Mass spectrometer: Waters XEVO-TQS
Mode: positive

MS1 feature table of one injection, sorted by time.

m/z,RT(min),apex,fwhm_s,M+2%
190.171,6.23,2.8e6,4,-
202.844,6.23,2.6e6,9,-
134.871,6.23,2.4e6,10,-
124.886,6.23,2.3e6,12,-
227.358,6.25,3.2e6,19,-
256.993,6.25,2.6e6,12,-
178.970,6.25,2.4e6,13,-
172.634,6.27,3.6e6,42,-
254.048,6.27,3.5e6,12,-
181.275,6.27,3.3e6,27,-
190.107,6.27,3.0e6,14,-
116.821,6.27,3.0e6,21,-
159.321,6.27,2.8e6,6,-
178.010,6.27,2.4e6,7,-
134.999,6.27,2.3e6,8,-
288.547,6.27,2.2e6,14,-
161.753,6.27,2.1e6,7,-
216.477,6.28,2.4e6,10,-
124.694,6.28,2.2e6,7,-
253.920,6.30,3.5e6,16,-
190.299,6.30,3.0e6,19,-
129.494,6.30,2.9e6,15,-
254.368,6.30,2.9e6,10,-
128.086,6.30,2.8e6,38,-
175.834,6.30,2.7e6,23,-
195.228,6.30,2.6e6,11,-
130.134,6.30,2.6e6,12,-
116.885,6.30,2.4e6,8,-
288.419,6.30,2.3e6,16,-
253.792,6.32,3.6e6,18,-
191.963,6.32,3.6e6,115,-
253.856,6.32,3.5e6,11,-
254.240,6.32,3.4e6,9,-
174.234,6.32,3.3e6,34,-
254.176,6.32,3.2e6,13,-
133.079,6.32,3.2e6,21,-
179.034,6.32,2.8e6,11,-
130.198,6.32,2.3e6,9,-
137.815,6.32,2.3e6,8,-
139.863,6.32,2.0e6,8,-
254.304,6.33,3.4e6,12,-
253.728,6.33,3.3e6,16,-
138.071,6.33,3.0e6,15,-
148.312,6.33,2.3e6,5,-
127.766,6.33,2.3e6,10,-
189.787,6.35,3.7e6,46,-
127.830,6.35,3.3e6,12,-
165.017,6.35,3.3e6,8,-
147.992,6.35,3.1e6,6,-
137.687,6.35,2.7e6,13,-
148.056,6.35,2.5e6,11,-
129.814,6.35,2.5e6,6,-
121.942,6.35,2.2e6,15,-
134.679,6.35,2.1e6,6,-
117.141,6.35,1.7e6,8,-
130.262,6.37,3.4e6,21,-
194.588,6.37,2.8e6,24,-
142.615,6.37,2.3e6,11,-
111.253,6.37,2.1e6,9,-
195.036,6.38,3.6e6,27,-
226.334,6.38,3.4e6,13,-
175.642,6.38,2.5e6,26,-
207.133,6.38,2.5e6,9,-
117.077,6.38,2.5e6,16,-
142.871,6.38,2.2e6,11,-
225.630,6.40,3.3e6,21,-
178.074,6.40,3.2e6,8,-
122.134,6.40,3.2e6,40,-
60.433,6.40,2.8e6,16,-
194.780,6.40,2.7e6,23,-
288.931,6.40,2.6e6,13,-
139.223,6.40,2.6e6,10,-
226.462,6.40,2.4e6,10,-
206.685,6.40,2.4e6,8,-
226.398,6.40,2.2e6,12,-
131.799,6.40,2.0e6,12,-
121.238,6.42,3.3e6,11,-
147.800,6.42,3.0e6,10,-
130.006,6.42,2.9e6,33,-
203.036,6.42,2.8e6,9,-
253.600,6.42,2.8e6,17,-
177.562,6.42,2.2e6,7,-
163.417,6.43,3.8e6,73,-
181.275,6.43,3.2e6,26,-
125.078,6.43,2.3e6,8,-
159.321,6.43,2.2e6,11,-
226.270,6.45,3.8e6,18,-
189.979,6.45,3.7e6,35,-
225.502,6.45,2.7e6,10,-
262.817,6.45,2.3e6,7,-
180.378,6.47,3.8e6,34,-
194.844,6.47,3.2e6,30,-
175.770,6.47,3.0e6,25,-
137.751,6.47,2.8e6,12,-
129.622,6.47,2.6e6,6,-
300.836,6.47,2.2e6,12,-
174.170,6.48,3.5e6,19,-
207.005,6.48,3.0e6,15,-
174.298,6.48,2.7e6,8,-
256.417,6.48,2.4e6,9,-
129.750,6.50,3.3e6,10,-
122.006,6.50,3.2e6,14,-
175.962,6.50,2.9e6,34,-
116.949,6.50,2.7e6,27,-
260.769,6.50,2.3e6,9,-
256.801,6.52,2.9e6,12,-
121.750,6.52,2.9e6,21,-
256.545,6.52,2.8e6,7,-
218.461,6.52,2.7e6,18,-
132.567,6.53,3.7e6,69,-
176.154,6.53,3.2e6,31,-
130.070,6.53,2.9e6,11,-
202.972,6.53,2.8e6,6,-
288.867,6.53,2.6e6,12,-
132.695,6.53,2.5e6,7,-
139.927,6.53,2.4e6,21,-
238.687,6.53,2.3e6,9,-
162.009,6.53,2.3e6,10,-
256.865,6.55,3.3e6,14,-
207.133,6.55,3.0e6,11,-
121.686,6.55,2.9e6,9,-
227.358,6.55,2.9e6,16,-
116.885,6.55,2.8e6,14,-
177.818,6.55,2.6e6,8,-
121.878,6.57,3.5e6,10,-
166.937,6.57,3.2e6,7,-
132.951,6.57,3.0e6,53,-
147.864,6.57,2.8e6,19,-
262.689,6.57,2.6e6,5,-
124.758,6.57,2.5e6,9,-
279.330,6.57,2.4e6,7,-
125.014,6.57,2.4e6,9,-
289.059,6.58,2.9e6,8,-
142.999,6.58,2.9e6,9,-
191.451,6.58,2.5e6,9,-
161.305,6.60,3.9e6,131,-
147.416,6.60,3.5e6,9,-
111.125,6.60,3.3e6,22,-
288.611,6.60,3.3e6,22,-
129.686,6.60,3.1e6,40,-
127.894,6.60,2.9e6,9,-
228.894,6.60,2.7e6,9,-
228.830,6.60,2.3e6,8,-
137.559,6.60,2.1e6,9,-
176.090,6.62,3.1e6,10,-
161.369,6.62,2.4e6,12,-
256.481,6.62,2.3e6,10,-
149.336,6.63,3.5e6,12,-
176.026,6.63,3.4e6,7,-
137.943,6.63,3.2e6,5,-
189.787,6.63,3.1e6,12,-
206.749,6.63,2.8e6,28,-
190.299,6.63,2.7e6,13,-
183.963,6.63,2.6e6,14,-
139.671,6.63,2.6e6,7,-
206.877,6.63,2.6e6,9,-
189.403,6.63,2.3e6,14,-
172.570,6.65,3.3e6,10,-
120.534,6.65,3.2e6,91,-
138.071,6.65,2.9e6,12,-
139.863,6.65,2.9e6,7,-
404.908,6.65,2.9e6,14,-
288.739,6.65,2.8e6,30,-
86.867,6.65,2.4e6,11,-
143.127,6.65,2.4e6,16,-
256.609,6.67,3.7e6,14,-
194.716,6.67,3.4e6,44,-
121.814,6.67,3.2e6,14,-
189.467,6.67,3.0e6,10,-
174.170,6.67,3.0e6,30,-
116.693,6.67,2.7e6,9,-
138.391,6.67,2.4e6,8,-
238.623,6.67,2.2e6,10,-
209.053,6.67,1.9e6,7,-
256.929,6.68,3.8e6,18,-
225.886,6.68,3.3e6,8,-
175.770,6.68,3.0e6,15,-
206.685,6.68,2.5e6,14,-
132.887,6.70,3.1e6,49,-
206.941,6.70,2.8e6,23,-
202.780,6.70,2.2e6,11,-
142.743,6.72,3.9e6,8,-
149.464,6.72,3.6e6,19,-
257.057,6.72,3.4e6,12,-
240.991,6.72,3.0e6,6,-
176.410,6.72,2.7e6,8,-
86.995,6.72,2.7e6,7,-
175.834,6.72,2.6e6,8,-
217.181,6.73,3.7e6,33,-
288.675,6.73,3.4e6,23,-
117.013,6.73,3.3e6,15,-
256.801,6.73,2.7e6,5,-
175.962,6.73,2.3e6,9,-
142.487,6.73,2.2e6,10,-
133.015,6.75,3.5e6,71,-
190.107,6.75,3.2e6,45,-
272.866,6.75,2.7e6,6,-
256.545,6.75,2.6e6,24,-
405.292,6.75,2.5e6,7,-
120.278,6.77,3.3e6,15,-
